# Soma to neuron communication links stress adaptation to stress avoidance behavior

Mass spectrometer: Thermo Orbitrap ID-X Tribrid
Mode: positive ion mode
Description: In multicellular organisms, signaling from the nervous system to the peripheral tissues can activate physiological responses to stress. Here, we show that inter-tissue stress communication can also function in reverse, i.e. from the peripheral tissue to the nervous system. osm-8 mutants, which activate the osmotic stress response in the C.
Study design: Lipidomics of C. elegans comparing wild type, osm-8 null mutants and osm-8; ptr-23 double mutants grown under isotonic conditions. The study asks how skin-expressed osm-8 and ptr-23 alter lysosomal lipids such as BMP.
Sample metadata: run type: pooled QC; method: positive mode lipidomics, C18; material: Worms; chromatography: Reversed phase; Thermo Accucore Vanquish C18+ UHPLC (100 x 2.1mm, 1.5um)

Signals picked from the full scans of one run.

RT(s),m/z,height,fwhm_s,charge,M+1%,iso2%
547,790.5352,1.7e6,11,1,44,-
547,750.5067,1.2e6,11,1,45,-
547,826.6068,1.0e6,9,1,48,16
548,437.3454,1.6e5,26,-,-,-
550,700.4911,1.4e6,12,1,40,9
550,847.6028,2.4e5,8,-,-,-
550,756.5986,2.0e5,9,1,42,-
550,374.2536,1.9e5,29,-,-,-
550,1486.0842,1.6e5,11,1,96,57
550,406.2798,1.6e5,26,-,-,-
550,756.5174,1.6e5,8,1,52,-
551,723.5881,1.1e6,9,1,50,12
551,814.6066,9.1e5,9,1,54,16
551,740.5210,3.8e5,17,1,53,-
551,408.2591,2.8e5,24,-,-,-
551,776.5911,2.6e5,9,1,49,-
551,1474.0850,2.2e5,6,1,86,38
551,800.5196,2.1e5,9,1,50,-
553,885.5478,4.2e5,9,1,63,24
553,836.5915,3.7e5,9,1,43,-
553,586.5404,3.4e5,9,1,47,-
553,464.2853,2.2e5,26,-,-,-
553,255.1227,1.8e5,56,-,-,-
553,462.2697,1.8e5,32,-,-,-
554,712.4910,1.1e6,9,1,41,-
554,754.5380,5.9e5,11,1,44,-
554,625.5189,2.8e5,8,1,44,-
554,907.5304,2.8e5,8,1,53,-
554,930.6061,2.3e5,8,-,-,-
554,928.5901,1.8e5,9,1,56,-
554,719.5687,1.6e5,8,-,-,-
554,330.1912,1.5e5,29,-,-,-
558,302.1961,2.5e5,32,-,-,-
558,689.4940,2.2e5,9,-,-,-
559,738.5067,1.2e6,9,1,47,-
559,588.5561,5.1e5,8,1,47,-
559,752.5166,3.5e5,15,1,51,-
559,616.5876,2.9e5,6,1,31,-
559,788.5908,2.3e5,9,-,-,-
559,716.5227,2.1e5,14,1,43,-
559,790.5588,1.7e5,8,-,-,-
559,423.4558,1.5e5,8,-,-,-
561,441.4664,1.3e6,8,1,33,-
561,854.5662,1.1e6,9,1,62,18
561,405.4453,8.1e5,8,1,28,-
561,890.6378,8.0e5,9,1,50,16
561,571.5294,5.1e5,8,1,46,-
561,1274.0025,3.3e5,9,1,97,31
561,1235.9871,1.7e5,8,1,65,-
562,826.6068,7.4e5,11,1,53,-
562,554.4413,6.7e5,8,1,39,19
562,652.4934,2.5e5,11,1,27,-
562,1499.0874,1.8e5,8,-,-,-
562,612.4834,1.7e5,8,-,-,-
562,585.5086,1.6e5,6,-,-,-
564,802.5355,1.2e6,9,1,48,-
564,790.5352,1.2e6,9,1,46,-
564,764.5223,7.9e5,8,1,50,-
564,407.4246,6.9e5,8,1,33,-
564,838.6061,6.5e5,9,1,45,-
564,442.4616,3.7e5,6,-,-,-
565,806.6079,7.2e5,5,-,-,-
567,726.5059,6.3e5,11,1,39,-
568,806.4900,4.1e5,15,1,51,-
568,1207.8336,1.7e5,6,-,-,-
570,806.6185,1.6e6,12,1,48,-
570,806.6329,7.9e5,12,-,-,-
570,818.0606,5.4e5,11,1,27,-
570,893.6730,3.2e5,15,1,62,-
570,907.6867,2.7e5,11,1,56,-
570,805.9511,1.9e5,14,1,75,-
571,807.6116,7.1e5,14,-,-,-
571,1220.3412,4.3e5,9,2,117,-
571,427.4143,2.0e5,6,-,-,-
573,758.5594,1.2e6,11,1,19,-
573,844.5254,3.4e5,14,1,36,-
573,923.6835,2.3e5,14,1,40,-
573,806.6605,2.2e5,14,-,-,-
574,688.4910,1.6e6,9,1,45,10
574,650.4757,4.4e5,8,1,38,-
574,1494.0540,3.7e5,11,1,104,-
574,1456.0383,1.6e5,8,1,106,-
576,512.4669,2.7e5,8,-,-,-
576,806.0614,1.9e5,6,-,-,-
579,811.5592,2.1e5,8,1,39,-
580,782.5080,1.7e5,14,-,-,-
582,1488.1003,1.6e6,9,1,91,42
582,802.6064,8.6e5,11,1,43,15
582,570.5470,6.7e5,9,1,39,-
582,742.5604,6.4e5,9,1,35,-
582,368.3886,5.3e5,8,1,31,-
582,1486.1065,3.7e5,8,1,112,-
582,1450.0846,3.3e5,6,1,82,37
582,794.5303,2.5e5,8,-,-,-
582,758.5807,1.7e5,9,-,-,-
583,816.5509,1.6e6,11,1,43,-
583,766.5363,1.5e6,15,1,50,-
583,852.6220,1.1e6,9,1,55,15
585,819.5730,1.8e5,11,-,-,-
585,1462.0855,1.7e5,8,1,87,-
588,804.5509,1.8e6,20,1,54,-
588,840.6220,1.2e6,18,-,-,-
588,754.5380,7.0e5,11,1,52,-
588,782.6059,2.7e5,14,-,-,-
588,399.3369,2.7e5,8,1,36,-
588,629.4565,2.3e5,8,-,-,-
588,776.5913,2.1e5,9,1,44,-
588,842.6276,2.1e5,9,-,-,-
588,832.5268,1.5e5,18,-,-,-
589,714.5068,1.1e6,9,1,49,12
589,676.4910,1.1e6,8,1,42,9
589,740.5204,3.8e5,9,1,47,-
591,364.2330,2.9e5,30,-,-,-
592,832.5441,2.1e5,9,-,-,-
592,1106.7827,1.5e5,11,1,73,-
594,854.5663,1.6e6,14,1,58,16
594,890.6377,1.1e6,15,1,57,19
594,850.6063,7.6e5,8,1,47,-
594,814.5356,6.0e5,9,1,55,-
594,406.2435,3.4e5,27,-,-,-
594,837.6115,2.3e5,9,1,59,-
594,553.8949,2.2e5,9,2,75,-
594,413.2660,1.7e5,23,1,31,-
596,698.4989,6.1e5,9,1,47,-
596,726.5299,5.2e5,9,1,52,12
596,739.5273,2.4e5,6,-,-,-
596,742.5382,2.2e5,12,1,53,-
596,832.6367,2.0e5,9,-,-,-
596,434.2747,1.5e5,55,-,-,-
597,390.2486,2.7e5,35,1,25,-
597,408.2591,2.3e5,23,-,-,-
597,316.1754,1.9e5,88,-,-,-
597,392.2643,1.9e5,23,-,-,-
597,348.2381,1.9e5,24,-,-,-
597,464.2852,1.7e5,26,-,-,-
599,688.4909,5.0e5,9,-,-,-
599,436.3420,4.1e5,21,1,34,-
599,790.5377,3.5e5,9,1,63,-
599,404.2641,2.8e5,24,-,-,-
599,334.2224,2.7e5,26,-,-,-
599,350.2173,2.6e5,30,-,-,-
599,448.2904,2.4e5,24,1,25,-
599,388.2693,1.9e5,29,-,-,-
599,374.2537,1.6e5,27,-,-,-
599,352.2329,1.5e5,20,-,-,-
600,726.5068,1.6e6,12,1,45,11
600,334.1860,4.9e5,280,-,-,-
600,640.5876,2.9e5,9,1,36,-
600,306.1911,2.0e5,23,-,-,-
600,858.6001,1.7e5,11,1,57,-
602,703.5747,9.5e5,9,1,51,11
602,760.4881,3.5e5,9,1,54,-
603,802.6063,1.1e6,11,1,44,16
603,1488.1001,9.1e5,8,1,102,48
603,1482.0531,8.7e5,8,1,102,43
603,778.5364,3.7e5,14,1,64,-
603,814.6071,3.1e5,9,1,42,-
603,707.5420,2.4e5,9,-,-,-
603,744.5096,2.3e5,11,-,-,-
603,1494.0517,1.6e5,9,1,117,-
605,1476.0059,5.8e5,8,1,91,45
605,841.5695,4.7e5,9,1,50,19
606,730.5380,7.8e5,9,1,39,-
608,840.6218,1.7e6,11,1,51,15
608,604.3697,5.2e5,9,1,40,14
609,427.2512,5.7e5,9,1,21,-
609,786.5036,5.4e5,9,1,44,15
609,587.3435,2.8e5,11,1,47,-
611,735.6008,4.5e5,9,1,47,-
612,852.6217,1.8e6,12,1,57,16
612,794.5202,6.4e5,9,1,37,-
612,759.5725,4.2e5,9,1,30,-
612,794.5298,2.3e5,12,1,52,-
615,881.6740,1.6e5,12,1,54,-
617,683.4640,2.3e5,9,1,43,-
617,880.5904,1.7e5,8,1,49,-
618,792.5514,1.1e6,12,1,56,-
618,828.6221,7.7e5,12,1,48,16
618,818.5691,1.9e5,12,-,-,-
618,770.6154,1.7e5,11,-,-,-
620,752.5223,1.3e6,12,1,51,-
621,664.4913,8.4e5,9,1,44,-
621,714.5068,7.1e5,11,1,46,11
621,808.6244,4.4e5,14,-,-,-
621,1472.0688,2.1e5,9,-,-,-
623,808.5218,2.2e5,27,1,55,23
623,503.8870,1.8e5,8,2,65,-
624,808.6341,7.6e5,11,1,39,-
624,808.5458,6.6e5,11,1,35,8
624,733.5852,5.2e5,9,1,54,-
624,726.5073,5.2e5,9,1,45,-
624,858.5992,2.5e5,14,1,46,24
624,895.6895,2.5e5,20,1,60,-
624,831.0683,1.7e5,9,-,-,-
624,925.6996,1.7e5,17,1,63,-
624,1006.7665,1.5e5,9,-,-,-
626,740.5225,1.4e6,18,1,46,12
626,809.6266,3.0e5,8,-,-,-
626,819.5735,2.6e5,14,2,117,-
626,846.5399,2.5e5,11,1,42,-
626,909.7062,1.7e5,9,1,67,-
626,912.5691,1.7e5,11,1,54,-
627,706.5382,8.1e5,9,1,41,10
627,851.6344,4.0e5,8,-,-,-
627,1484.0689,3.4e5,9,1,89,46
629,746.6510,3.7e5,8,1,41,-
629,730.5378,3.6e5,11,1,52,-
629,790.5736,1.5e5,9,-,-,-
630,768.5540,6.5e5,9,1,52,-
630,421.4404,2.6e5,9,1,35,-
630,439.4510,2.0e5,8,-,-,-
630,810.5272,1.7e5,36,-,-,-
632,770.6061,7.4e5,14,-,-,-
632,830.6280,3.6e5,14,1,22,-
632,1446.0526,2.5e5,8,1,66,39
633,790.5381,7.2e5,11,1,56,-
633,755.5390,4.7e5,17,-,-,-
633,805.5724,2.7e5,9,-,-,-
633,857.6747,2.3e5,12,1,47,-
633,732.5966,2.0e5,12,1,37,-
635,1464.1000,5.1e5,11,1,90,43
635,782.0602,2.6e5,9,1,42,-
637,852.6216,3.8e5,18,1,50,-
637,771.6093,3.1e5,9,-,-,-
637,817.5531,2.6e5,12,-,-,-
638,737.6405,1.0e6,11,-,-,-
638,760.6280,6.7e5,11,1,44,11
638,1470.1931,3.3e5,9,1,87,52
638,690.5069,3.1e5,9,1,29,-
638,904.5900,1.8e5,9,1,62,-
640,790.6067,5.9e5,18,1,45,-
641,1484.0693,2.7e5,9,1,86,54
643,756.5544,4.7e5,11,1,55,-
643,736.4883,1.9e5,8,-,-,-
644,436.3421,4.2e5,21,-,-,-
644,739.5979,4.1e5,9,1,45,-
644,350.2173,2.4e5,20,-,-,-
644,664.4912,2.0e5,8,-,-,-
644,388.2694,1.9e5,21,-,-,-
644,432.2955,1.8e5,23,-,-,-
644,408.2591,1.8e5,21,-,-,-
644,392.2644,1.6e5,18,-,-,-
646,1490.1151,4.0e5,8,1,77,40
646,1472.0689,3.2e5,8,1,91,42
646,762.5047,1.7e5,8,-,-,-
647,1498.0850,3.4e5,8,1,95,-
647,1460.0702,1.7e5,8,1,84,-
649,816.6224,1.6e6,11,1,52,12
649,1492.0380,2.5e5,9,1,84,50
649,792.5739,2.1e5,8,1,54,-
650,856.5821,5.3e5,12,1,60,16
650,758.5326,1.9e5,12,1,68,-
652,892.6534,6.5e5,11,1,51,21
652,720.5540,5.0e5,12,1,57,-
653,774.5040,6.7e5,11,1,55,13
653,792.5918,5.8e5,9,1,60,-
655,840.6229,3.1e5,9,1,44,-
655,255.1590,1.9e5,106,-,-,-
655,1480.0387,1.8e5,8,1,81,40
655,437.3456,1.5e5,18,-,-,-
656,728.5225,1.0e6,12,1,47,-
656,641.3029,4.3e5,8,1,28,-
656,1006.7665,3.5e5,8,-,-,-
656,804.5515,3.4e5,8,1,56,-
656,413.2661,2.6e5,8,1,21,-
656,478.3009,1.6e5,20,-,-,-
656,408.2227,1.5e5,15,-,-,-
658,866.6377,1.7e6,9,1,59,18
658,654.5093,9.5e5,9,1,47,13
658,751.6195,7.2e5,8,1,41,13
658,808.5348,3.6e5,8,-,-,-
658,808.5451,3.3e5,8,-,-,-
658,644.4922,2.5e5,8,1,48,-
659,673.5427,3.6e5,8,1,36,-
659,631.4965,3.6e5,9,1,39,-
659,826.0754,1.8e5,8,2,60,-
659,687.5594,1.6e5,9,-,-,-
661,756.5536,1.2e6,11,1,49,-
661,741.5254,9.3e5,9,-,-,-
661,820.6253,4.8e5,12,-,-,-
661,825.5744,4.1e5,9,1,27,-
661,820.5185,3.2e5,11,1,59,-
661,1235.8656,3.0e5,8,1,45,-
661,718.5374,3.0e5,17,1,48,-
661,1236.3671,1.5e5,8,2,87,-
661,1406.0158,1.5e5,6,1,93,-
662,832.0761,4.4e5,11,2,80,-
662,820.5042,1.8e5,11,1,54,-
664,821.6283,5.9e5,9,-,-,-
664,907.6894,3.8e5,11,1,50,-
664,1241.3636,2.3e5,9,2,195,-
664,921.7040,2.3e5,11,1,63,-
664,937.6973,1.8e5,11,1,83,-
664,858.5380,1.7e5,15,1,62,-
665,879.6410,1.4e6,15,1,32,-
665,820.6494,4.6e5,11,1,44,-
667,536.1653,3.4e5,11,1,52,29
668,820.0768,1.6e5,8,-,-,-
670,664.4912,5.8e5,8,1,39,-
671,818.5665,1.7e6,11,1,42,-
671,436.3420,3.2e5,11,1,42,-
671,796.6335,2.7e5,12,-,-,-
671,793.5716,2.6e5,11,-,-,-
671,413.2660,1.6e5,9,-,-,-
673,854.6375,1.4e6,11,1,51,14
673,816.6222,9.1e5,9,1,46,16
674,780.5510,1.1e6,11,1,44,-
674,744.5541,4.6e5,11,1,44,-
674,748.5280,3.6e5,11,1,51,-
674,819.5883,2.1e5,8,-,-,-
676,717.5906,1.2e6,11,1,43,15
676,1486.0840,3.4e5,11,1,85,43
676,774.5034,2.2e5,9,1,50,-
676,1448.0690,1.7e5,9,1,119,-
678,778.5379,9.8e5,17,1,54,-
678,1442.0229,1.7e5,9,1,96,70
679,784.6230,5.0e5,14,1,75,-
679,1498.0830,2.6e5,11,1,93,-
681,1474.0840,1.0e6,12,1,92,51
681,871.6892,3.1e5,11,1,44,-
681,1436.0685,2.2e5,12,1,108,47
681,901.6996,1.5e5,15,1,56,-
681,886.7092,1.5e5,9,-,-,-
682,796.0782,4.0e5,9,1,30,-
682,784.5229,3.6e5,14,1,63,-
682,784.6594,2.2e5,9,1,42,-
682,822.5405,1.8e5,15,1,57,-
682,776.5702,1.7e5,11,2,90,-
682,1187.3653,1.7e5,6,2,157,-
682,807.0701,1.5e5,11,-,-,-
684,768.5513,1.1e6,15,1,46,-
684,680.5245,9.7e5,12,1,41,19
684,1492.1314,8.7e5,9,1,93,49
684,1168.8582,1.9e5,8,-,-,-
685,804.6224,7.6e5,15,1,48,13
685,455.4095,2.1e5,8,-,-,-
687,794.5695,8.2e5,9,1,63,-
687,836.6069,2.9e5,9,-,-,-
688,828.5504,2.1e5,12,1,54,-
690,864.6225,2.6e5,8,1,52,-
690,1462.0844,1.5e5,8,1,89,-
691,792.5530,2.3e5,11,1,79,-
691,1448.0687,1.7e5,8,1,102,50
693,845.6737,2.2e5,12,1,54,25
694,1486.0840,7.1e5,8,1,88,43
694,770.0611,2.8e5,9,-,-,-
694,759.6077,2.5e5,8,-,-,-
694,796.5249,1.7e5,9,1,53,-
696,859.6902,1.7e5,9,1,50,-
697,1498.0842,2.3e5,8,1,99,-
697,614.5720,1.9e5,9,-,-,-
699,830.6378,5.1e5,9,1,52,14
699,778.5734,1.9e5,9,-,-,-
699,750.5434,1.6e5,9,1,62,-
699,844.5821,1.5e5,24,-,-,-
700,436.3421,5.0e5,12,1,27,-
700,751.6194,4.9e5,9,1,50,-
700,350.2173,2.7e5,12,-,-,-
700,408.2591,2.4e5,12,-,-,-
700,388.2693,2.0e5,23,-,-,-
700,306.1911,1.9e5,26,-,-,-
700,432.2955,1.7e5,12,-,-,-
700,446.2749,1.6e5,11,-,-,-
700,392.2644,1.6e5,23,-,-,-
700,747.6002,1.5e5,8,-,-,-
702,744.5541,6.1e5,9,1,43,-
702,782.5700,4.8e5,11,1,53,-
702,628.5510,4.5e5,8,1,41,-
702,406.2435,3.2e5,24,1,24,-
702,364.2330,3.0e5,12,-,-,-
702,413.2661,2.3e5,11,1,26,-
702,448.2905,2.2e5,26,-,-,-
702,464.2853,1.8e5,14,-,-,-
702,788.5197,1.5e5,8,-,-,-
703,599.5610,1.7e6,8,1,40,-
703,818.5667,1.0e6,9,1,57,-
703,854.6378,8.1e5,11,1,55,17
703,644.6190,7.1e5,8,1,47,-
703,690.5069,6.9e5,9,-,-,-
703,621.5429,5.5e5,6,1,33,-
703,720.5538,5.3e5,8,1,49,-
703,451.4874,4.2e5,8,1,35,-
703,604.4935,2.3e5,8,1,39,-
703,642.6029,1.8e5,9,1,63,-
705,616.5875,1.8e6,8,1,45,9
705,635.5220,9.4e5,9,1,47,7
705,671.5934,7.5e5,8,1,49,-
705,547.3993,4.5e5,9,1,33,-
705,1409.1181,4.2e5,8,1,78,-
705,856.5823,3.5e5,9,1,62,-
705,892.6533,3.2e5,9,1,48,-
705,1432.1023,2.3e5,6,-,-,-
705,828.6218,1.8e5,6,-,-,-
706,441.4666,1.1e6,8,1,32,-
706,700.6452,6.2e5,9,1,53,-
706,1243.0995,2.8e5,6,1,85,-
706,714.6604,2.4e5,8,1,43,-
706,1447.1326,1.9e5,8,1,61,-
708,656.5823,9.2e5,9,1,41,-
708,753.6486,7.2e5,11,1,42,-
